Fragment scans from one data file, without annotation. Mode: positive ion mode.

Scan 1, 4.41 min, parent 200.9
peaks = [(101.9, 9), (129.0, 24), (140.1, 5), (145.0, 14), (154.1, 8), (154.9, 10), (155.9, 9), (158.9, 27), (170.0, 27), (170.8, 5), (171.9, 4), (173.0, 9), (176.9, 5), (182.0, 24), (183.0, 100), (184.0, 12), (190.9, 53), (191.5, 12), (192.0, 5)]

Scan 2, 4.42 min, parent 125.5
peaks = [(81.0, 5), (84.0, 5), (84.9, 100), (96.9, 17), (107.0, 26), (108.0, 73)]

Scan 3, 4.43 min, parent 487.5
peaks = [(266.0, 16), (284.0, 100), (307.0, 14), (339.1, 4), (340.0, 4), (468.0, 4), (469.1, 6)]

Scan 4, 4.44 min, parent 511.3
peaks = [(168.9, 6), (229.0, 6), (330.1, 9), (331.0, 11), (340.5, 26), (348.0, 6), (349.0, 5), (365.0, 100), (391.0, 5), (420.8, 10), (429.5, 4), (450.9, 7), (465.0, 8), (476.1, 12), (492.1, 14), (493.1, 14), (494.1, 18)]

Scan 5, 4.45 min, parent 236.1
peaks = [(70.1, 6), (108.9, 5), (109.9, 33), (118.0, 100), (132.1, 7), (133.0, 5), (137.9, 12), (148.9, 21), (162.0, 52), (163.0, 6), (165.0, 7), (165.9, 99), (166.9, 7), (174.9, 7), (177.0, 10), (179.0, 20), (188.9, 8), (189.9, 20), (191.0, 15), (191.9, 11), (193.0, 5), (200.0, 4), (207.0, 63), (208.0, 11), (209.0, 10), (217.0, 97), (218.0, 32), (219.0, 8)]

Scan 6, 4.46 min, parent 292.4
peaks = [(129.0, 12), (129.9, 7), (147.9, 12), (158.8, 16), (174.8, 6), (176.1, 7), (184.9, 19), (193.0, 30), (210.0, 43), (220.1, 12), (221.0, 7), (231.0, 15), (232.0, 9), (233.0, 22), (235.1, 13), (245.0, 16), (246.1, 13), (247.2, 13), (255.1, 7), (261.8, 17), (262.9, 13), (273.0, 100), (274.1, 71), (275.0, 60), (276.0, 40), (276.9, 8), (282.6, 36), (283.5, 8)]

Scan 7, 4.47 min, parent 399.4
peaks = [(207.0, 10), (236.1, 8), (250.0, 29), (265.1, 12), (267.1, 7), (270.1, 7), (279.0, 73), (283.1, 9), (284.0, 8), (285.1, 6), (298.0, 22), (299.1, 6), (308.1, 13), (321.1, 8), (337.7, 7), (338.2, 16), (339.0, 22), (340.0, 7), (353.1, 8), (354.2, 17), (355.1, 15), (356.0, 35), (368.6, 6), (380.1, 74), (381.1, 100), (382.0, 86), (389.4, 10), (390.2, 7)]

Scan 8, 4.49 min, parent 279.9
peaks = [(104.0, 12), (133.1, 9), (149.9, 100), (204.8, 13), (220.9, 11), (233.0, 7), (235.0, 6), (251.0, 5), (260.9, 23), (262.0, 23), (262.9, 8), (265.0, 18)]

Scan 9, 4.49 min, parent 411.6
peaks = [(244.9, 5), (248.9, 10), (291.0, 13), (294.1, 6), (298.1, 5), (304.8, 19), (321.1, 9), (338.0, 6), (350.4, 5), (351.0, 86), (352.0, 13), (354.1, 5), (364.9, 100), (365.9, 20), (382.2, 33), (382.8, 69), (383.8, 11), (392.0, 7), (393.0, 21), (394.0, 10)]

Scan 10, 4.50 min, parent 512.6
peaks = [(229.0, 17), (229.9, 8), (271.9, 6), (288.9, 10), (290.0, 7), (331.0, 28), (332.0, 15), (338.1, 8), (340.6, 100), (341.4, 33), (348.0, 8), (349.0, 18), (350.0, 8), (365.0, 33), (365.9, 14), (373.9, 9), (382.8, 12), (390.9, 9), (392.0, 20), (422.0, 13), (451.0, 12), (452.0, 29), (475.1, 11), (477.1, 9), (493.1, 39), (494.0, 90), (495.1, 34), (502.5, 7)]

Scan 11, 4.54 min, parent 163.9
peaks = [(101.9, 6), (103.0, 15), (104.9, 16), (107.0, 21), (117.9, 10), (119.9, 4), (121.0, 10), (122.0, 36), (132.8, 9), (134.9, 9), (142.9, 50), (144.9, 100), (145.9, 59), (146.9, 6), (150.0, 5), (151.3, 16), (151.8, 16), (152.5, 7)]

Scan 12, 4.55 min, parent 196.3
peaks = [(70.1, 11), (95.9, 10), (109.0, 8), (109.9, 22), (111.1, 10), (123.0, 9), (125.1, 11), (136.9, 11), (149.0, 11), (150.0, 17), (151.0, 17), (152.0, 19), (153.0, 22), (153.9, 28), (154.9, 15), (165.1, 9), (165.9, 8), (167.0, 48), (168.0, 18), (168.9, 37), (172.9, 10), (177.0, 49), (178.0, 100), (179.0, 64), (180.0, 16), (184.1, 17), (186.8, 27), (187.5, 11)]

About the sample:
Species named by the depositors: Data from multiple bacteria
Instrument: LTQ FT
Preparation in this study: Direct infusion of bacterial extracts or nanoDESI-MS/MS sampling from agar cultures on LTQ FT instrument.
Medium: ISP2 agar
Method: nanoDESI-MS/MS direct sampling
Dataset: Molecular networking as a dereplication strategy -Figure 4
Repository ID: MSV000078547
